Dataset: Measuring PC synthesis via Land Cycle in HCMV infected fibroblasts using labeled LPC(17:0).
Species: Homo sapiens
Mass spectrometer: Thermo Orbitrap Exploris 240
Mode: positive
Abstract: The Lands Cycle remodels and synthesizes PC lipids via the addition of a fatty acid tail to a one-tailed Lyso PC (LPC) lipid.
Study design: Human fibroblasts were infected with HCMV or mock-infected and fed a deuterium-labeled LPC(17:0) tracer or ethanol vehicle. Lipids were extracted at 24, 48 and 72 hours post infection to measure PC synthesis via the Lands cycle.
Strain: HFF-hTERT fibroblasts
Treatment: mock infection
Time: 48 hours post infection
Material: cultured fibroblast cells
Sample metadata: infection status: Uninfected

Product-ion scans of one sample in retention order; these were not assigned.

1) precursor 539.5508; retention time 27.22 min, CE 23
      m/z intensité
===================
 172.0237        78
 228.9629       100
 281.1784        96
 534.2646        99

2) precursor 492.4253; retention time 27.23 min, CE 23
      m/z intensité
===================
  52.8792        64
  53.4650        67
  56.4570        71
  84.5736        72
  97.9703        65
 103.6296        70
 103.6751        67
 106.1514        64
 156.3171        66
 228.9663       100
 253.6383        65

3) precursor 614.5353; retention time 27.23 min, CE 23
      m/z intensité
===================
 206.2022        80
 307.3105        61
 331.9328        72
 357.0692       100
 415.2540        83

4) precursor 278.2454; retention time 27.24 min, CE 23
      m/z intensité
===================
 149.9954        13
 193.7864        13
 202.0894        24
 242.0616        13
 252.8890        17
 278.2451       100

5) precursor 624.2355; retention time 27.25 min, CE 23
      m/z intensité
===================
 133.9551        61
 202.0894       100
 228.9670        83
 260.7170        64
 528.3617        57

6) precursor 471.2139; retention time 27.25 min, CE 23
      m/z intensité
===================
  66.0854         5
  71.9282         3
  80.0549         4
 187.9073         5
 228.9644         7
 237.1338         5
 253.1303         4
 282.7708         5
 405.3219         7
 471.2138       100

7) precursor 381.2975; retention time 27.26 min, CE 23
      m/z intensité
===================
  54.0782         1
 108.9252         1
 202.0661         1
 209.2428         1
 228.9659         1
 381.2975       100

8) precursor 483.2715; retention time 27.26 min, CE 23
      m/z intensité
===================
  62.8194        42
  67.2400        53
  68.8201        50
  73.6192        47
 101.8038        47
 428.2884       100

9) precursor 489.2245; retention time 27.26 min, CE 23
      m/z intensité
===================
  65.9607         2
 202.0894         3
 271.9283         2
 377.1891         4
 403.4078         1
 433.2522         4
 489.2257       100

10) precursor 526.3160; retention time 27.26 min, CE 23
      m/z intensité
===================
  67.0530        95
  77.9598        82
 129.1480       100
 209.2236        88

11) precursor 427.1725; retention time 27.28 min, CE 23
      m/z intensité
===================
 129.9292         5
 153.0466         6
 228.9597         5
 301.2114         4
 420.1277         5
 427.1724       100

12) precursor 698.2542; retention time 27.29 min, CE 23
      m/z intensité
===================
 221.0844        87
 307.9511        79
 328.0554        78
 369.1212       100
 393.0839        85

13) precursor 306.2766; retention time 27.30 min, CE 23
      m/z intensité
===================
 202.0894         9
 228.9651         6
 246.7991         4
 296.7394         4
 306.2764       100

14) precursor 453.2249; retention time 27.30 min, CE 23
      m/z intensité
===================
 202.0894        12
 203.9675         5
 251.1668         5
 270.7913         6
 346.7202         6
 430.7845         6
 453.2247       100

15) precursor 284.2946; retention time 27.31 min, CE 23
      m/z intensité
===================
 284.2946       100

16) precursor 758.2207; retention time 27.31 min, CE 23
      m/z intensité
===================
  88.9782         6
 149.0450        13
 159.1705         5
 167.0555         5
 179.9692         5
 184.0738        20
 202.1849         5
 221.0841        29
 225.0436         6
 228.9615         6
 239.0952        23
 281.0507        59
 295.1037         9
 299.0615       100
 299.0818         7
 304.3631         5
 341.0187        19
 355.0702        53
 359.0284        31
 385.6764         5
 415.0364        50
 429.0883        60
 474.9999         6
 503.1069        70
 563.0717         5
 758.2186        10

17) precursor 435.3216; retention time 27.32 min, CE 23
      m/z intensité
===================
  54.9063        93
 346.1261       100
 404.3910        82

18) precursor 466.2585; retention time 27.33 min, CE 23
      m/z intensité
===================
  95.8955       100
 148.9601        79
 228.9659        94

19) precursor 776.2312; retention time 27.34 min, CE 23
      m/z intensité
===================
 107.9274        32
 126.0102        40
 135.0810        36
 146.9098        30
 149.9493        33
 179.1051        33
 184.0739       100
 191.8113        33
 228.9700        49
 289.6920        35
 333.6612        38
 355.0689        84
 359.0307        42
 429.0883        36
 591.5333        98

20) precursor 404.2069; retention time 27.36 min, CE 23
      m/z intensité
===================
  64.7216        37
  69.7553        37
  88.9780        46
  90.3466        37
 103.5240        36
 167.6363        41
 192.7762        40
 209.3162        43
 228.9644       100
 284.4431        48

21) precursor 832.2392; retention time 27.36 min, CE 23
      m/z intensité
===================
 156.1124         6
 218.1634         7
 221.0846        15
 239.0950        12
 281.0520        16
 299.0607        28
 330.1555         6
 341.0183        10
 355.0697       100
 359.0292         9
 361.3147         7
 415.0370         9
 429.0869         9
 489.0600         6
 495.7016         6
 503.1056         6
 562.0834         5
 715.8759         6

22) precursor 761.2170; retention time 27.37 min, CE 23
      m/z intensité
===================
  87.9820         9
  88.9783         9
 107.9060         8
 110.9492         7
 184.0733       100
 225.1769         8
 228.9682        11
 299.0622        16
 300.0636         9
 301.0582         9
 356.0716        12
 357.0685         9
 431.0886        10
 441.1491         8
 505.1065         9
 506.1102        10
 586.3068         7

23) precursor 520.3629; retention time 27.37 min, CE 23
      m/z intensité
===================
 192.1739        74
 256.1281        72
 270.8590        89
 383.3858       100

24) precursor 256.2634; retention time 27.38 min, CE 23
      m/z intensité
===================
 256.2632       100

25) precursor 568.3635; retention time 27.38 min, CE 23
      m/z intensité
===================
  67.9924        87
 120.9993        86
 145.0832        96
 191.1568        92
 274.1284        86
 307.7520       100
 346.2635        90
 491.1939        98
 537.8952        90

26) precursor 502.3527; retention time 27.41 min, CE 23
      m/z intensité
===================
  63.9945        22
 104.9383        32
 161.0022        27
 202.0895        50
 228.9635        32
 281.0514        38
 299.0619       100
 415.0368        58

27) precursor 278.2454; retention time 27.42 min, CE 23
      m/z intensité
===================
 100.0198        18
 149.0235        55
 252.1368        20
 278.2449       100

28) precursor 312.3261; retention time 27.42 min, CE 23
      m/z intensité
===================
  66.0606         1
 143.8508         1
 172.8335         2
 228.9697         2
 297.3240         1
 312.3261       100

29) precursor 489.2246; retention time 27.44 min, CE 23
      m/z intensité
===================
  90.1255         1
 130.8392         1
 177.8841         1
 190.9991         1
 212.9110         1
 377.1870         8
 402.1112         1
 418.9969         2
 433.2499         8
 489.2253       100

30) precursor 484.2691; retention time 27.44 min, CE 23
      m/z intensité
===================
 202.0896        12
 228.9659         9
 455.8841         5
 467.3607         6
 484.2737       100

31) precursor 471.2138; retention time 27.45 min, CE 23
      m/z intensité
===================
  88.0052         4
 117.0260         4
 209.8307         4
 228.9721         4
 237.1335         8
 293.9275         4
 310.2208         4
 331.8473         4
 369.3491         5
 405.3215         5
 448.1972         5
 471.2141       100

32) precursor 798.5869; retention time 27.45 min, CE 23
      m/z intensité
===================
 155.1506        78
 184.0728       100
 208.9734        79
 240.1822        76
 381.7882        87
 482.5637        94
 734.2986        94

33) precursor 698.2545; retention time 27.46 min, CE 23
      m/z intensité
===================
  77.9976        58
  84.0013        54
 171.1186        52
 214.7947        51
 239.0960       100
 295.1037        67
 330.8953        56
 459.3403        51
 653.7324        59

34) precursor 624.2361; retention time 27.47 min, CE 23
      m/z intensité
===================
 132.8292        76
 228.9650       100
 231.9276        93
 251.9740        85
 421.4698        83
 486.3259        87

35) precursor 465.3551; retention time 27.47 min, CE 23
      m/z intensité
===================
 202.0780        36
 329.2417         6
 465.3544       100

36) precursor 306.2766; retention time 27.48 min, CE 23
      m/z intensité
===================
 126.9797        15
 221.8906        18
 228.9597        16
 228.9729        23
 306.2752       100

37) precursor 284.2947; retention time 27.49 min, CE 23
      m/z intensité
===================
 202.0780         1
 284.2946       100

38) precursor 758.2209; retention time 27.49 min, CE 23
      m/z intensité
===================
  80.9479         6
 102.9190         4
 149.0447        11
 167.0555         6
 184.0734        17
 202.0775        29
 203.0826         5
 205.0995         4
 221.0845        14
 225.0426        11
 239.0950        18
 245.8221         4
 263.1166         3
 281.0505        42
 295.1039         9
 299.0615       100
 341.0180        18
 355.0701        49
 359.0287        34
 415.0361        44
 429.0883        66
 503.1069        53
 758.2225        10

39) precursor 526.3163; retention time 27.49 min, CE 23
      m/z intensité
===================
  56.2992        52
  67.4820        46
  93.6273        50
 104.1895        45
 107.0194        58
 206.5813        52
 209.5256        50
 327.2021       100
 459.1998        93

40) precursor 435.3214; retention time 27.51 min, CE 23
      m/z intensité
===================
  63.0378        76
  68.9657        79
  89.8965        90
  95.1093        80
 348.1555       100
 416.1780        95
